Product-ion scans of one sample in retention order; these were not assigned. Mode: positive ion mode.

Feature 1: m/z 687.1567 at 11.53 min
| m/z | Intensität (%) |
| ----- | ----- |
| 687.158 | 100 |
| 684.735 | 4 |
| 684.486 | 3 |
| 684.991 | 3 |
| 667.478 | 2 |
| 685.462 | 2 |
| 685.234 | 2 |
| 667.810 | 1 |
| 668.143 | 1 |
| 409.278 | 1 |
| 438.303 | 1 |
| 467.326 | 1 |
| 389.262 | 1 |
| 447.308 | 1 |

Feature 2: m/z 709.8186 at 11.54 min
| m/z | Intensität (%) |
| ----- | ----- |
| 687.158 | 100 |
| 686.822 | 91 |
| 687.493 | 67 |
| 706.749 | 65 |
| 706.998 | 48 |
| 706.500 | 39 |
| 707.503 | 36 |
| 707.250 | 36 |
| 687.826 | 36 |
| 688.158 | 12 |
| 707.751 | 9 |
| 707.885 | 9 |
| 365.148 | 8 |
| 707.690 | 8 |

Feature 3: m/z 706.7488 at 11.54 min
| m/z | Intensität (%) |
| ----- | ----- |
| 686.822 | 100 |
| 687.156 | 100 |
| 687.492 | 65 |
| 706.750 | 45 |
| 687.824 | 26 |
| 226.959 | 12 |
| 365.144 | 10 |
| 688.160 | 9 |
| 703.507 | 6 |
| 158.970 | 4 |

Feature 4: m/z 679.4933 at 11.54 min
| m/z | Intensität (%) |
| ----- | ----- |
| 365.148 | 100 |
| 337.114 | 41 |
| 677.482 | 34 |
| 676.807 | 26 |
| 366.145 | 21 |
| 438.307 | 21 |
| 677.144 | 18 |
| 467.323 | 18 |
| 679.494 | 18 |
| 677.238 | 17 |
| 677.819 | 16 |
| 389.260 | 15 |
| 677.353 | 15 |
| 676.986 | 14 |

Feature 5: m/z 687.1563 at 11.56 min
| m/z | Intensität (%) |
| ----- | ----- |
| 687.157 | 100 |
| 684.735 | 4 |
| 684.982 | 3 |
| 684.486 | 2 |
| 685.237 | 2 |
| 685.470 | 1 |
| 667.472 | 1 |
| 667.811 | 1 |
| 447.306 | 1 |

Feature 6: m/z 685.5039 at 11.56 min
| m/z | Intensität (%) |
| ----- | ----- |
| 438.303 | 100 |
| 667.481 | 78 |
| 679.481 | 69 |
| 409.283 | 62 |
| 681.893 | 61 |
| 667.813 | 59 |
| 683.451 | 58 |
| 467.326 | 58 |
| 389.261 | 56 |
| 380.258 | 55 |
| 447.311 | 50 |
| 621.442 | 49 |
| 682.577 | 47 |

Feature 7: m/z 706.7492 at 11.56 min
| m/z | Intensität (%) |
| ----- | ----- |
| 687.157 | 100 |
| 686.822 | 92 |
| 687.493 | 51 |
| 706.748 | 34 |
| 687.825 | 21 |
| 365.148 | 9 |
| 226.958 | 8 |
| 688.165 | 8 |
| 703.504 | 5 |

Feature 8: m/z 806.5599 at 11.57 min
| m/z | Intensität (%) |
| ----- | ----- |
| 783.897 | 100 |
| 783.561 | 79 |
| 784.231 | 66 |
| 784.566 | 34 |
| 784.901 | 18 |
| 787.303 | 15 |
| 787.052 | 11 |
| 803.241 | 9 |
| 787.547 | 8 |
| 804.899 | 8 |
| 785.234 | 7 |
| 803.574 | 7 |
| 226.958 | 7 |
| 802.913 | 6 |

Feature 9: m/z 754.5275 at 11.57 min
| m/z | Intensität (%) |
| ----- | ----- |
| 754.530 | 100 |
| 751.532 | 29 |
| 752.536 | 25 |
| 751.914 | 15 |
| 735.766 | 10 |
| 739.516 | 9 |
| 737.510 | 9 |
| 752.016 | 8 |
| 686.828 | 8 |
| 751.320 | 8 |
| 751.625 | 8 |
| 736.019 | 7 |
| 750.778 | 7 |
| 687.154 | 7 |

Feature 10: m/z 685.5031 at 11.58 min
| m/z | Intensität (%) |
| ----- | ----- |
| 438.301 | 100 |
| 380.258 | 90 |
| 679.479 | 87 |
| 409.281 | 82 |
| 447.303 | 79 |
| 683.482 | 72 |
| 496.349 | 70 |
| 563.393 | 67 |
| 680.489 | 67 |
| 389.264 | 66 |
| 621.433 | 65 |
| 438.805 | 64 |
| 682.256 | 62 |
| 525.369 | 56 |

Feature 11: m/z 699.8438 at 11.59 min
| m/z | Intensität (%) |
| ----- | ----- |
| 226.959 | 100 |
| 696.242 | 73 |
| 696.490 | 38 |
| 158.970 | 30 |
| 679.479 | 24 |
| 447.308 | 23 |
| 621.432 | 20 |
| 389.261 | 19 |
| 362.939 | 18 |
| 563.395 | 17 |
| 505.350 | 16 |
| 695.999 | 15 |
| 696.746 | 15 |
| 438.302 | 14 |

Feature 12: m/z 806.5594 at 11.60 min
| m/z | Intensität (%) |
| ----- | ----- |
| 783.898 | 100 |
| 783.563 | 84 |
| 784.231 | 69 |
| 784.564 | 41 |
| 784.899 | 15 |
| 787.550 | 11 |
| 803.240 | 7 |
| 787.305 | 7 |
| 226.958 | 7 |
| 787.802 | 7 |
| 802.902 | 6 |
| 785.234 | 6 |
| 787.045 | 6 |
| 804.903 | 5 |

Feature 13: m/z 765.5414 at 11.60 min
| m/z | Intensität (%) |
| ----- | ----- |
| 765.538 | 100 |
| 226.958 | 29 |
| 763.536 | 21 |
| 763.318 | 13 |
| 763.287 | 11 |
| 763.732 | 11 |
| 762.551 | 9 |
| 763.869 | 8 |
| 763.222 | 8 |
| 746.771 | 7 |
| 754.029 | 7 |
| 763.781 | 7 |
| 764.020 | 7 |
| 761.785 | 6 |

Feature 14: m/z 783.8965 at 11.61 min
| m/z | Intensität (%) |
| ----- | ----- |
| 783.897 | 100 |
| 765.290 | 2 |
| 765.538 | 2 |
| 765.787 | 1 |
| 765.036 | 1 |
| 781.888 | 1 |
| 780.553 | 1 |
| 766.040 | 1 |
| 781.554 | 1 |
| 782.228 | 1 |
| 496.342 | 1 |
| 467.321 | 1 |
| 438.302 | 1 |
| 409.279 | 1 |

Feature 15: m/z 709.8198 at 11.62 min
| m/z | Intensität (%) |
| ----- | ----- |
| 687.158 | 100 |
| 686.823 | 92 |
| 687.492 | 69 |
| 687.826 | 31 |
| 706.751 | 26 |
| 707.002 | 23 |
| 706.503 | 21 |
| 707.502 | 16 |
| 707.250 | 13 |
| 688.158 | 11 |
| 365.148 | 6 |
| 707.890 | 5 |
| 706.838 | 4 |
| 707.681 | 4 |

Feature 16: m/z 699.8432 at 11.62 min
| m/z | Intensität (%) |
| ----- | ----- |
| 226.959 | 100 |
| 696.243 | 50 |
| 696.493 | 45 |
| 679.484 | 24 |
| 621.434 | 19 |
| 695.999 | 19 |
| 447.307 | 19 |
| 505.346 | 16 |
| 438.301 | 15 |
| 389.262 | 15 |
| 696.749 | 14 |
| 331.217 | 13 |
| 380.260 | 13 |
| 563.391 | 13 |

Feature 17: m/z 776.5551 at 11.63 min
| m/z | Intensität (%) |
| ----- | ----- |
| 776.546 | 100 |
| 345.253 | 32 |
| 773.579 | 22 |
| 774.072 | 20 |
| 774.543 | 16 |
| 438.302 | 14 |
| 772.795 | 14 |
| 774.593 | 13 |
| 765.284 | 12 |
| 773.041 | 12 |
| 467.325 | 10 |
| 496.848 | 10 |
| 774.282 | 9 |
| 525.364 | 9 |

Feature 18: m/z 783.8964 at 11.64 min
| m/z | Intensität (%) |
| ----- | ----- |
| 783.896 | 100 |
| 765.286 | 2 |
| 765.539 | 1 |
| 765.791 | 1 |
| 765.035 | 1 |
| 780.548 | 1 |
| 467.322 | 1 |
| 781.552 | 1 |
| 781.886 | 1 |
| 780.300 | 1 |
| 780.798 | 1 |
| 409.280 | 1 |
| 438.301 | 1 |
| 496.345 | 1 |

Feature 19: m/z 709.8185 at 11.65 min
| m/z | Intensität (%) |
| ----- | ----- |
| 687.157 | 100 |
| 686.822 | 95 |
| 687.490 | 71 |
| 687.826 | 35 |
| 706.748 | 25 |
| 706.999 | 23 |
| 706.500 | 22 |
| 707.505 | 17 |
| 688.161 | 16 |
| 707.249 | 14 |
| 706.170 | 6 |
| 706.836 | 6 |
| 695.487 | 5 |
| 365.147 | 5 |

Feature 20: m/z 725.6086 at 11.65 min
| m/z | Intensität (%) |
| ----- | ----- |
| 725.609 | 100 |
| 706.997 | 11 |
| 706.751 | 10 |
| 706.498 | 10 |
| 687.158 | 9 |
| 722.508 | 7 |
| 686.822 | 6 |
| 723.589 | 5 |
| 707.251 | 5 |
| 687.493 | 5 |
| 685.456 | 5 |
| 723.252 | 5 |
| 723.509 | 4 |
| 724.012 | 4 |

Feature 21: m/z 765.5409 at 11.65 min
| m/z | Intensität (%) |
| ----- | ----- |
| 765.536 | 100 |
| 226.960 | 39 |
| 763.529 | 21 |
| 762.554 | 16 |
| 763.875 | 12 |
| 754.290 | 11 |
| 763.281 | 9 |
| 762.211 | 9 |
| 763.728 | 8 |
| 762.884 | 8 |
| 763.032 | 8 |
| 754.528 | 8 |
| 754.029 | 8 |
| 763.777 | 8 |

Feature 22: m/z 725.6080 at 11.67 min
| m/z | Intensität (%) |
| ----- | ----- |
| 725.610 | 100 |
| 707.000 | 7 |
| 706.503 | 7 |
| 706.750 | 7 |
| 723.501 | 6 |
| 685.454 | 5 |
| 707.251 | 4 |
| 723.756 | 4 |
| 687.160 | 4 |
| 686.819 | 4 |
| 722.509 | 3 |
| 723.595 | 3 |
| 724.016 | 3 |
| 723.251 | 3 |

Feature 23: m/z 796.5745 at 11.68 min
| m/z | Intensität (%) |
| ----- | ----- |
| 776.297 | 100 |
| 796.568 | 88 |
| 793.556 | 83 |
| 794.554 | 76 |
| 467.321 | 71 |
| 776.544 | 70 |
| 409.277 | 68 |
| 496.344 | 68 |
| 438.301 | 67 |
| 525.364 | 65 |
| 776.044 | 61 |
| 794.300 | 61 |
| 793.227 | 59 |
| 794.804 | 51 |

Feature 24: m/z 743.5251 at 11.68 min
| m/z | Intensität (%) |
| ----- | ----- |
| 743.524 | 100 |
| 265.970 | 30 |
| 226.958 | 24 |
| 741.527 | 21 |
| 741.863 | 15 |
| 741.256 | 14 |
| 687.158 | 13 |
| 686.822 | 12 |
| 740.513 | 11 |
| 741.598 | 10 |
| 158.969 | 10 |
| 742.015 | 10 |
| 728.097 | 9 |
| 741.015 | 9 |

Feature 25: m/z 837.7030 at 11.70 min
| m/z | Intensität (%) |
| ----- | ----- |
| 837.701 | 100 |
| 226.958 | 7 |
| 835.084 | 5 |
| 834.833 | 4 |
| 834.581 | 4 |
| 362.940 | 4 |
| 835.591 | 4 |
| 835.332 | 3 |
| 430.925 | 3 |
| 835.252 | 1 |
| 835.836 | 1 |
| 158.970 | 1 |
| 834.926 | 1 |
| 824.073 | 1 |

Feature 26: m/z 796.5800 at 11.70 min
| m/z | Intensität (%) |
| ----- | ----- |
| 794.563 | 100 |
| 796.568 | 91 |
| 794.310 | 65 |
| 793.229 | 64 |
| 794.060 | 64 |
| 438.302 | 63 |
| 496.345 | 56 |
| 793.562 | 53 |
| 467.322 | 53 |
| 447.308 | 52 |
| 737.522 | 50 |
| 438.803 | 47 |
| 409.279 | 46 |
| 776.298 | 45 |

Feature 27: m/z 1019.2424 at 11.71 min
| m/z | Intensität (%) |
| ----- | ----- |
| 1019.236 | 100 |
| 1017.722 | 2 |
| 226.959 | 1 |
| 1015.718 | 1 |
| 1017.035 | 1 |
| 1016.706 | 1 |
| 1016.750 | 1 |
| 1017.397 | 1 |
| 362.939 | 1 |
| 795.572 | 1 |

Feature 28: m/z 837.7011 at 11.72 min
| m/z | Intensität (%) |
| ----- | ----- |
| 837.701 | 100 |
| 226.958 | 4 |
| 835.085 | 4 |
| 834.830 | 3 |
| 834.591 | 2 |
| 835.583 | 2 |
| 835.331 | 1 |
| 362.938 | 1 |
| 430.925 | 1 |
| 294.947 | 1 |
| 834.339 | 1 |
| 823.833 | 1 |
| 836.076 | 1 |
| 835.278 | 1 |

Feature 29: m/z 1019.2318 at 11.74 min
| m/z | Intensität (%) |
| ----- | ----- |
| 1019.237 | 100 |
| 226.961 | 3 |
| 1017.683 | 2 |
| 1017.386 | 2 |
| 1015.736 | 1 |
| 1016.367 | 1 |
| 1016.720 | 1 |
| 1016.051 | 1 |
| 737.526 | 1 |
| 265.971 | 1 |
| 1016.230 | 1 |

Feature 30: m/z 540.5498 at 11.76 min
| m/z | Intensität (%) |
| ----- | ----- |
| 282.286 | 100 |
| 300.300 | 48 |
| 129.992 | 29 |
| 283.295 | 24 |
| 540.553 | 23 |
| 284.304 | 21 |
| 158.968 | 13 |
| 265.969 | 11 |
| 537.496 | 11 |
| 301.302 | 10 |
| 537.287 | 10 |
| 90.979 | 10 |
| 270.288 | 10 |
| 197.980 | 9 |

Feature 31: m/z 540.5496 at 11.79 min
| m/z | Intensität (%) |
| ----- | ----- |
| 282.289 | 100 |
| 300.300 | 51 |
| 129.992 | 37 |
| 283.290 | 31 |
| 158.970 | 27 |
| 265.970 | 24 |
| 540.551 | 19 |
| 284.302 | 18 |
| 226.960 | 18 |
| 90.978 | 18 |
| 197.983 | 15 |
| 264.276 | 12 |
| 537.290 | 11 |
| 252.275 | 11 |

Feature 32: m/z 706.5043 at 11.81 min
| m/z | Intensität (%) |
| ----- | ----- |
| 706.505 | 100 |
| 687.158 | 14 |
| 686.822 | 13 |
| 226.959 | 9 |
| 687.490 | 8 |
| 365.147 | 3 |
| 687.826 | 3 |
| 158.969 | 2 |
| 703.843 | 2 |
| 366.149 | 1 |
| 704.496 | 1 |
| 227.963 | 1 |
| 90.980 | 1 |
| 362.939 | 1 |

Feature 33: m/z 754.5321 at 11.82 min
| m/z | Intensität (%) |
| ----- | ----- |
| 754.532 | 100 |
| 751.623 | 68 |
| 752.629 | 44 |
| 751.532 | 38 |
| 752.542 | 29 |
| 752.199 | 18 |
| 706.503 | 16 |
| 753.028 | 12 |
| 706.175 | 12 |
| 751.318 | 11 |
| 752.022 | 10 |
| 752.879 | 10 |
| 752.271 | 9 |
| 706.840 | 9 |

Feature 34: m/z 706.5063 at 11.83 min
| m/z | Intensität (%) |
| ----- | ----- |
| 706.506 | 100 |
| 687.158 | 8 |
| 686.824 | 8 |
| 226.958 | 6 |
| 687.492 | 4 |
| 365.146 | 3 |
| 687.823 | 2 |
| 158.971 | 2 |
| 703.509 | 1 |
| 704.491 | 1 |
| 438.303 | 1 |
| 703.850 | 1 |
| 362.939 | 1 |
| 704.687 | 1 |

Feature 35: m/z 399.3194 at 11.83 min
| m/z | Intensität (%) |
| ----- | ----- |
| 399.320 | 100 |
| 129.993 | 15 |
| 397.310 | 3 |
| 85.999 | 2 |
| 90.979 | 2 |

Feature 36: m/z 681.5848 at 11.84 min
| m/z | Intensität (%) |
| ----- | ----- |
| 681.583 | 100 |
| 365.148 | 16 |
| 337.115 | 9 |
| 366.151 | 3 |
| 679.476 | 3 |
| 679.567 | 3 |
| 678.480 | 2 |
| 226.958 | 2 |
| 467.326 | 2 |
| 678.363 | 2 |
| 186.130 | 1 |
| 338.118 | 1 |
| 666.475 | 1 |
| 438.304 | 1 |

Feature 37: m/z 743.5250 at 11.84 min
| m/z | Intensität (%) |
| ----- | ----- |
| 743.525 | 100 |
| 265.971 | 23 |
| 226.958 | 18 |
| 741.528 | 14 |
| 676.603 | 14 |
| 724.765 | 11 |
| 725.018 | 9 |
| 741.869 | 9 |
| 728.514 | 8 |
| 728.303 | 8 |
| 741.271 | 7 |
| 725.263 | 7 |
| 732.270 | 7 |
| 728.096 | 6 |

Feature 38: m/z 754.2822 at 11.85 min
| m/z | Intensität (%) |
| ----- | ----- |
| 754.282 | 100 |
| 751.626 | 78 |
| 752.632 | 38 |
| 751.529 | 35 |
| 752.535 | 33 |
| 706.506 | 20 |
| 706.174 | 18 |
| 706.841 | 17 |
| 750.531 | 13 |
| 752.207 | 12 |
| 752.283 | 10 |
| 750.862 | 10 |
| 707.169 | 10 |
| 752.030 | 9 |

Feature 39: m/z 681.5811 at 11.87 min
| m/z | Intensität (%) |
| ----- | ----- |
| 681.583 | 100 |
| 365.146 | 15 |
| 337.115 | 8 |
| 366.152 | 4 |
| 678.488 | 3 |
| 679.483 | 2 |
| 678.360 | 2 |
| 678.849 | 1 |
| 226.958 | 1 |
| 679.572 | 1 |
| 338.124 | 1 |
| 438.301 | 1 |
| 525.368 | 1 |
| 679.144 | 1 |

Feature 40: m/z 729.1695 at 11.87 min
| m/z | Intensität (%) |
| ----- | ----- |
| 706.505 | 100 |
| 706.172 | 99 |
| 725.609 | 83 |
| 706.842 | 83 |
| 726.615 | 67 |
| 707.176 | 42 |
| 725.524 | 23 |
| 727.619 | 19 |
| 707.506 | 14 |
| 727.514 | 12 |
| 725.864 | 12 |
| 707.849 | 6 |
| 726.853 | 5 |
| 727.188 | 5 |

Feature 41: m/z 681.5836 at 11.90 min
| m/z | Intensität (%) |
| ----- | ----- |
| 681.583 | 100 |
| 365.147 | 15 |
| 337.113 | 7 |
| 366.145 | 3 |
| 679.484 | 2 |
| 226.960 | 2 |
| 678.484 | 2 |
| 678.364 | 1 |
| 338.118 | 1 |
| 678.160 | 1 |
| 337.078 | 1 |
| 135.007 | 1 |
| 678.650 | 1 |
| 496.854 | 1 |

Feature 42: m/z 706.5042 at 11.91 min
| m/z | Intensität (%) |
| ----- | ----- |
| 706.504 | 100 |
| 226.958 | 3 |
| 687.161 | 1 |
| 158.970 | 1 |
| 365.145 | 1 |
| 686.820 | 1 |
| 687.495 | 1 |
| 704.494 | 1 |

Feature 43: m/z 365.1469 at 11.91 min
| m/z | Intensität (%) |
| ----- | ----- |
| 365.147 | 100 |
| 90.980 | 87 |
| 158.969 | 63 |
| 226.960 | 29 |
| 243.109 | 10 |
| 105.037 | 5 |

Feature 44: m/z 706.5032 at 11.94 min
| m/z | Intensität (%) |
| ----- | ----- |
| 706.503 | 100 |
| 226.958 | 3 |
| 365.147 | 1 |
| 158.968 | 1 |

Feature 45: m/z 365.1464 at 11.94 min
| m/z | Intensität (%) |
| ----- | ----- |
| 365.148 | 100 |
| 90.980 | 89 |
| 158.969 | 64 |
| 226.958 | 24 |
| 243.106 | 5 |
| 161.024 | 4 |

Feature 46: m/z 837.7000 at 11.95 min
| m/z | Intensität (%) |
| ----- | ----- |
| 837.700 | 100 |
| 226.958 | 3 |
| 834.833 | 2 |
| 835.084 | 1 |
| 834.584 | 1 |
| 362.937 | 1 |
| 835.334 | 1 |
| 835.583 | 1 |
| 430.924 | 1 |
| 823.825 | 1 |
| 824.078 | 1 |

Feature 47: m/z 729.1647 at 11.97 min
| m/z | Intensität (%) |
| ----- | ----- |
| 706.503 | 100 |
| 706.169 | 92 |
| 706.839 | 74 |
| 707.171 | 32 |
| 725.609 | 25 |
| 726.612 | 21 |
| 707.505 | 15 |
| 725.524 | 9 |
| 725.860 | 9 |
| 727.619 | 7 |
| 726.188 | 6 |
| 707.839 | 4 |

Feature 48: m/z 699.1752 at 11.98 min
| m/z | Intensität (%) |
| ----- | ----- |
| 226.959 | 100 |
| 695.993 | 57 |
| 695.742 | 52 |
| 695.492 | 37 |
| 696.242 | 31 |
| 158.969 | 20 |
| 696.489 | 19 |
| 684.732 | 17 |
| 467.318 | 13 |
| 684.982 | 12 |
| 362.935 | 12 |
| 438.298 | 12 |
| 684.479 | 10 |
| 409.279 | 9 |

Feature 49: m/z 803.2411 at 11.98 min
| m/z | Intensität (%) |
| ----- | ----- |
| 803.244 | 100 |
| 783.895 | 67 |
| 783.558 | 56 |
| 784.229 | 33 |
| 801.559 | 25 |
| 784.562 | 20 |
| 226.959 | 8 |
| 784.901 | 7 |
| 799.560 | 7 |
| 790.805 | 7 |
| 801.344 | 6 |
| 800.902 | 6 |
| 800.566 | 5 |
| 799.901 | 5 |

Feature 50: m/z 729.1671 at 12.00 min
| m/z | Intensität (%) |
| ----- | ----- |
| 706.504 | 100 |
| 706.168 | 97 |
| 706.837 | 65 |
| 707.172 | 34 |
| 725.607 | 18 |
| 707.506 | 14 |
| 726.610 | 12 |
| 725.525 | 12 |
| 725.851 | 9 |
| 726.189 | 7 |
| 707.841 | 5 |
| 727.619 | 5 |

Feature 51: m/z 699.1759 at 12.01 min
| m/z | Intensität (%) |
| ----- | ----- |
| 226.959 | 100 |
| 695.744 | 68 |
| 695.993 | 59 |
| 695.490 | 28 |
| 696.244 | 28 |
| 158.969 | 26 |
| 696.494 | 24 |
| 684.739 | 20 |
| 695.593 | 15 |
| 696.604 | 14 |
| 696.741 | 13 |
| 438.300 | 12 |
| 467.320 | 12 |
| 380.255 | 11 |

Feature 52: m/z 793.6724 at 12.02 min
| m/z | Intensität (%) |
| ----- | ----- |
| 793.672 | 100 |
| 790.806 | 6 |
| 791.055 | 5 |
| 790.553 | 5 |
| 791.556 | 3 |
| 791.300 | 3 |
| 790.894 | 1 |
| 776.293 | 1 |
| 791.798 | 1 |
| 790.241 | 1 |
| 790.303 | 1 |
| 779.790 | 1 |
| 792.050 | 1 |
| 780.041 | 1 |

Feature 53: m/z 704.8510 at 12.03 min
| m/z | Intensität (%) |
| ----- | ----- |
| 226.959 | 100 |
| 158.970 | 23 |
| 362.936 | 17 |
| 701.487 | 16 |
| 684.729 | 13 |
| 702.089 | 13 |
| 684.985 | 12 |
| 365.144 | 12 |
| 701.677 | 12 |
| 702.481 | 11 |
| 409.279 | 10 |
| 701.885 | 10 |
| 702.743 | 8 |
| 438.295 | 7 |

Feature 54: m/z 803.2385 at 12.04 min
| m/z | Intensität (%) |
| ----- | ----- |
| 803.242 | 100 |
| 783.894 | 27 |
| 783.560 | 26 |
| 801.557 | 15 |
| 784.231 | 13 |
| 784.561 | 7 |
| 226.959 | 5 |
| 800.910 | 4 |
| 801.235 | 4 |
| 801.336 | 4 |
| 784.895 | 4 |
| 800.577 | 4 |
| 799.562 | 4 |
| 791.046 | 3 |

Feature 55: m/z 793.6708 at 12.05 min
| m/z | Intensität (%) |
| ----- | ----- |
| 793.671 | 100 |
| 790.803 | 4 |
| 791.051 | 4 |
| 790.553 | 3 |
| 791.304 | 2 |
| 791.554 | 2 |
| 779.794 | 1 |
| 791.803 | 1 |
| 780.050 | 1 |
| 776.041 | 1 |
| 776.288 | 1 |
| 791.219 | 1 |
| 792.051 | 1 |
| 790.227 | 1 |

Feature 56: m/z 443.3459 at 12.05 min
| m/z | Intensität (%) |
| ----- | ----- |
| 443.345 | 100 |
| 441.325 | 4 |
| 389.184 | 3 |
| 129.990 | 3 |

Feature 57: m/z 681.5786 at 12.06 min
| m/z | Intensität (%) |
| ----- | ----- |
| 681.580 | 100 |
| 365.146 | 33 |
| 337.114 | 17 |
| 366.150 | 10 |
| 679.469 | 5 |
| 678.478 | 4 |
| 338.121 | 4 |
| 216.929 | 3 |
| 158.968 | 2 |
| 677.878 | 2 |
| 226.956 | 2 |
| 677.978 | 2 |
| 678.732 | 1 |
| 678.802 | 1 |

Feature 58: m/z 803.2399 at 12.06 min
| m/z | Intensität (%) |
| ----- | ----- |
| 803.241 | 100 |
| 783.558 | 22 |
| 783.893 | 22 |
| 801.557 | 18 |
| 784.231 | 15 |
| 784.563 | 5 |
| 226.957 | 5 |
| 801.343 | 4 |
| 801.056 | 4 |
| 800.563 | 4 |
| 799.895 | 3 |
| 800.901 | 3 |
| 784.891 | 3 |
| 801.149 | 3 |

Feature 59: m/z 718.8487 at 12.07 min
| m/z | Intensität (%) |
| ----- | ----- |
| 715.832 | 100 |
| 226.958 | 90 |
| 716.496 | 85 |
| 715.496 | 81 |
| 447.303 | 74 |
| 716.689 | 70 |
| 438.300 | 66 |
| 716.172 | 63 |
| 679.479 | 58 |
| 389.262 | 54 |
| 409.279 | 52 |
| 717.256 | 49 |
| 621.433 | 47 |
| 505.343 | 39 |

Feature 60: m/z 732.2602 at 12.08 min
| m/z | Intensität (%) |
| ----- | ----- |
| 706.502 | 100 |
| 706.168 | 64 |
| 706.836 | 63 |
| 707.169 | 34 |
| 732.262 | 17 |
| 707.504 | 12 |
| 707.834 | 4 |

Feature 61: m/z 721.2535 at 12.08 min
| m/z | Intensität (%) |
| ----- | ----- |
| 721.258 | 100 |
| 719.494 | 40 |
| 679.472 | 35 |
| 719.297 | 34 |
| 719.696 | 30 |
| 117.094 | 30 |
| 447.303 | 29 |
| 226.957 | 28 |
| 438.298 | 26 |
| 563.389 | 25 |
| 505.346 | 22 |
| 409.272 | 21 |
| 706.168 | 21 |
| 467.320 | 20 |

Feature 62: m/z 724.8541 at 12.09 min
| m/z | Intensität (%) |
| ----- | ----- |
| 706.500 | 100 |
| 706.166 | 78 |
| 706.837 | 67 |
| 721.256 | 21 |
| 721.502 | 19 |
| 707.169 | 19 |
| 724.850 | 18 |
| 721.757 | 11 |
| 722.004 | 9 |
| 722.503 | 7 |
| 707.501 | 6 |
| 721.386 | 5 |
| 710.692 | 4 |
| 722.256 | 4 |

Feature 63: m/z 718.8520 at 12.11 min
| m/z | Intensität (%) |
| ----- | ----- |
| 226.958 | 100 |
| 715.826 | 66 |
| 715.501 | 65 |
| 716.166 | 50 |
| 716.492 | 40 |
| 716.690 | 39 |
| 447.304 | 27 |
| 243.947 | 27 |
| 717.007 | 27 |
| 621.434 | 26 |
| 717.259 | 26 |
| 679.477 | 25 |
| 563.390 | 22 |
| 505.345 | 21 |

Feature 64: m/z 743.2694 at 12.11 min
| m/z | Intensität (%) |
| ----- | ----- |
| 743.267 | 100 |
| 226.957 | 24 |
| 265.969 | 20 |
| 741.523 | 19 |
| 672.643 | 18 |
| 740.514 | 17 |
| 725.511 | 16 |
| 741.260 | 15 |
| 724.849 | 15 |
| 739.521 | 13 |
| 706.504 | 12 |
| 739.624 | 12 |
| 728.098 | 12 |
| 433.241 | 12 |

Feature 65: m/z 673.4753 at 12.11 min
| m/z | Intensität (%) |
| ----- | ----- |
| 673.469 | 100 |
| 226.957 | 58 |
| 670.389 | 35 |
| 265.970 | 33 |
| 158.966 | 16 |
| 670.872 | 16 |
| 129.991 | 14 |
| 670.463 | 13 |
| 671.966 | 13 |
| 671.427 | 12 |
| 669.862 | 12 |
| 671.379 | 12 |
| 670.967 | 10 |
| 670.212 | 9 |

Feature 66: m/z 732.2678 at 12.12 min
| m/z | Intensität (%) |
| ----- | ----- |
| 706.502 | 100 |
| 706.166 | 63 |
| 706.837 | 61 |
| 707.172 | 35 |
| 732.264 | 18 |
| 707.502 | 12 |
| 707.838 | 5 |
| 226.956 | 4 |

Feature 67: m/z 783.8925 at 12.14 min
| m/z | Intensität (%) |
| ----- | ----- |
| 783.891 | 100 |
| 226.959 | 12 |
| 780.544 | 7 |
| 765.279 | 7 |
| 781.539 | 5 |
| 765.538 | 5 |
| 780.042 | 5 |
| 769.043 | 4 |
| 780.289 | 4 |
| 765.042 | 4 |
| 781.293 | 3 |
| 781.794 | 3 |
| 764.775 | 3 |
| 754.522 | 3 |

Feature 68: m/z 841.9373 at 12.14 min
| m/z | Intensität (%) |
| ----- | ----- |
| 841.933 | 100 |
| 838.700 | 72 |
| 226.958 | 71 |
| 362.934 | 30 |
| 839.705 | 28 |
| 430.924 | 20 |
| 839.585 | 16 |
| 837.692 | 15 |
| 838.595 | 13 |
| 158.970 | 9 |
| 824.069 | 8 |
| 838.338 | 7 |
| 838.929 | 7 |
| 839.270 | 7 |

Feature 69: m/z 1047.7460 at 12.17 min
| m/z | Intensität (%) |
| ----- | ----- |
| 226.956 | 100 |
| 1047.747 | 70 |
| 430.924 | 43 |
| 158.968 | 28 |
| 362.935 | 25 |
| 1045.117 | 19 |
| 1044.612 | 17 |
| 566.908 | 14 |
| 431.928 | 13 |
| 1045.639 | 10 |
| 294.944 | 9 |
| 1046.122 | 8 |
| 499.925 | 8 |
| 437.887 | 8 |

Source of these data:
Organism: Homo sapiens
Instrument: impact
Material: feces
Method: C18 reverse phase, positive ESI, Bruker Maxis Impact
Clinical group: type 1 diabetes
Extract: methanol-water (1:1)
Study: SEED Grants - - Fecal
